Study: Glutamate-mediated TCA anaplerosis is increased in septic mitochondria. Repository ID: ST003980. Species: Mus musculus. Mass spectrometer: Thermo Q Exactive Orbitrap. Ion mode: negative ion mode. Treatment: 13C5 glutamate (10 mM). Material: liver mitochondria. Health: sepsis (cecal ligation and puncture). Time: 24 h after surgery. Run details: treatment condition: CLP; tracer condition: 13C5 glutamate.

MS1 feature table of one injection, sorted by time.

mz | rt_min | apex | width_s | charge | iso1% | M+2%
359.221 | 32.24 | 4.6e5 | 9 | 1 | 19 | -
500.296 | 32.24 | 3.1e5 | 11 | - | - | -
397.382 | 32.24 | 2.4e5 | 5 | - | - | -
297.244 | 32.25 | 4.7e5 | 8 | 1 | 25 | -
473.284 | 32.26 | 2.8e6 | 6 | 1 | 29 | 6
1043.601 | 32.27 | 1.2e6 | 20 | 1 | 66 | -
820.548 | 32.27 | 3.4e5 | 8 | 1 | 56 | -
844.548 | 32.27 | 2.7e5 | 7 | 1 | 55 | -
289.218 | 32.28 | 2.1e5 | 6 | - | - | -
1019.602 | 32.29 | 1.2e6 | 20 | - | - | -
796.548 | 32.29 | 6.4e5 | 9 | 1 | 51 | 16
782.496 | 32.29 | 3.6e5 | 51 | - | - | -
996.606 | 32.29 | 3.5e5 | 24 | - | - | -
723.578 | 32.29 | 2.9e5 | 7 | - | - | -
125.097 | 32.30 | 4.4e5 | 9 | - | - | -
578.370 | 32.31 | 2.9e5 | 7 | - | - | -
873.748 | 32.32 | 4.1e5 | 7 | 1 | 54 | 27
1021.608 | 32.32 | 2.7e5 | 17 | 1 | 35 | -
708.349 | 32.32 | 2.3e5 | 43 | - | - | -
254.250 | 32.33 | 2.9e6 | 7 | 1 | 19 | -
604.354 | 32.33 | 1.2e6 | 26 | 1 | 18 | -
552.311 | 32.33 | 8.8e5 | 31 | 1 | 40 | -
612.332 | 32.33 | 3.6e5 | 27 | - | - | -
465.306 | 32.33 | 3.5e5 | 11 | 1 | 26 | -
529.315 | 32.34 | 3.1e5 | 25 | 1 | 19 | -
588.332 | 32.35 | 3.2e5 | 27 | - | - | -
265.218 | 32.36 | 9.2e5 | 7 | 1 | 18 | -
383.176 | 32.36 | 7.8e5 | 9 | 1 | 14 | 13
323.155 | 32.36 | 4.8e5 | 9 | - | - | -
500.261 | 32.36 | 2.8e5 | 21 | - | - | -
1020.605 | 32.37 | 7.0e5 | 22 | - | - | -
578.323 | 32.37 | 3.8e5 | 12 | 1 | 32 | -
783.500 | 32.37 | 2.1e5 | 40 | - | - | -
528.312 | 32.38 | 9.3e5 | 32 | - | - | -
581.357 | 32.39 | 6.9e5 | 33 | - | - | -
565.337 | 32.40 | 3.4e5 | 28 | - | - | -
500.265 | 32.42 | 2.2e5 | 10 | - | - | -
606.379 | 32.43 | 2.4e5 | 37 | 1 | 47 | -
504.311 | 32.44 | 4.5e6 | 36 | - | - | -
253.218 | 32.44 | 1.6e6 | 3 | - | - | -
